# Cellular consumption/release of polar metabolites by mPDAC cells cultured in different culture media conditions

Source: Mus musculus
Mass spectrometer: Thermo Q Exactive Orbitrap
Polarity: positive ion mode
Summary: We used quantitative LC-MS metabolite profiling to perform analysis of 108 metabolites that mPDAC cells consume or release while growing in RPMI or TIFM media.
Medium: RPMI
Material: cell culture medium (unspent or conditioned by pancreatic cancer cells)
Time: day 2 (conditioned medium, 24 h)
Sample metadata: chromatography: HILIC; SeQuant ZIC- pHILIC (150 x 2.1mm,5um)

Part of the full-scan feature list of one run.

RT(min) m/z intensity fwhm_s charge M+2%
9.66 307.027 1.9e6 19 - -
9.66 386.147 1.6e6 28 1 -
9.66 105.043 8.8e5 33 - -
9.66 390.106 7.9e5 15 - -
9.68 217.130 8.8e6 14 1 -
9.68 234.078 1.7e6 21 - -
9.68 244.080 1.4e6 13 - -
9.68 284.081 1.0e6 12 - -
9.72 84.045 3.9e6 5 - -
9.72 130.044 1.1e6 6 - -
9.73 358.105 1.7e6 11 - -
9.77 169.059 1.5e7 11 1 -
9.77 174.076 3.0e6 9 - -
9.79 152.086 1.4e6 11 - -
9.79 124.079 1.2e6 15 - -
9.79 315.128 8.2e5 8 - -
9.81 147.085 5.4e6 11 - -
9.81 130.045 3.2e6 7 - -
9.81 130.057 2.0e6 11 - -
9.83 152.087 2.1e6 15 - -
9.83 147.055 1.8e6 6 - -
9.83 152.100 1.7e6 18 - -
9.83 147.101 1.4e6 6 - -
9.83 638.151 9.0e5 20 - -
9.83 102.055 8.6e5 14 - -
9.83 424.043 7.9e5 9 - -
9.83 130.031 7.2e5 12 - -
9.85 84.045 1.1e7 13 1 -
9.85 151.090 8.4e6 14 - -
9.85 176.094 4.4e6 21 - -
9.85 293.146 3.3e6 13 - -
9.85 159.535 9.5e5 20 - -
9.85 638.139 8.4e5 13 - -
9.87 147.077 1.2e9 15 1 1
9.87 130.050 4.6e8 16 1 -
9.87 152.094 2.7e8 16 1 1
9.87 148.080 6.8e7 16 1 1
9.87 135.067 5.9e7 18 - -
9.87 171.077 2.3e7 20 1 -
9.87 146.093 6.2e6 13 - -
9.87 685.187 1.6e6 16 - -
9.87 298.163 1.4e6 11 - -
9.87 131.047 1.3e6 16 - -
9.87 159.537 8.9e5 16 - -
9.89 101.071 3.9e6 13 - -
9.89 153.091 1.8e6 16 - -
9.89 358.165 1.1e6 8 - -
9.89 424.078 1.1e6 7 - -
9.89 343.098 9.7e5 12 - -
9.89 315.199 8.5e5 19 - -
9.91 147.072 5.7e6 13 - -
9.91 88.058 1.7e6 16 - -
9.91 147.057 1.3e6 12 - -
9.91 147.097 1.3e6 16 - -
9.91 152.102 1.1e6 7 - -
9.93 147.086 1.9e6 16 - -
9.93 146.053 1.5e6 13 - -
9.93 152.099 1.5e6 14 - -
9.93 74.097 8.8e5 28 - -
9.95 130.059 8.4e5 16 - -
9.95 130.065 7.6e5 16 - -
9.95 131.022 7.2e5 12 - -
9.97 129.026 1.7e7 14 - -
9.97 170.053 1.2e6 13 - -
9.99 295.114 1.0e6 15 - -
10.01 133.061 4.0e7 13 1 -
10.01 137.075 2.3e6 13 - -
10.03 182.132 4.0e6 12 - -
10.03 129.076 7.4e5 19 - -
10.05 268.103 2.1e6 15 1 -
10.07 155.043 4.1e6 12 1 -
10.09 197.095 4.7e6 11 - -
10.09 151.008 1.0e6 15 - -
10.11 93.065 1.9e6 12 - -
10.19 108.084 8.3e6 11 - -
10.21 104.071 1.2e7 30 1 -
10.21 162.077 1.5e6 17 1 -
10.23 78.046 1.1e7 5 - -
10.25 203.114 1.1e7 13 1 1
10.27 109.060 1.4e7 6 - -
10.31 106.050 1.2e7 12 1 2
10.33 78.046 2.6e7 11 - -
10.33 119.073 2.1e6 9 - -
10.35 76.040 3.2e6 11 1 7
10.37 146.082 1.5e6 71 - -
10.37 88.058 9.4e5 5 - -
10.41 212.096 4.1e7 23 1 1
10.41 184.074 2.0e7 11 1 1
10.41 153.071 1.5e6 14 - -
10.41 153.083 1.5e6 9 - -
10.41 189.091 1.4e6 11 - -
10.43 135.067 2.7e7 13 - -
10.43 152.074 7.9e6 13 - -
10.43 194.085 1.7e6 24 1 -
10.43 88.058 1.4e6 9 - -
10.43 197.042 7.7e5 13 - -
10.43 262.051 6.9e5 11 - -
10.45 153.078 2.5e8 13 1 1
10.45 148.061 8.6e7 13 1 1
10.45 176.094 3.5e6 17 - -
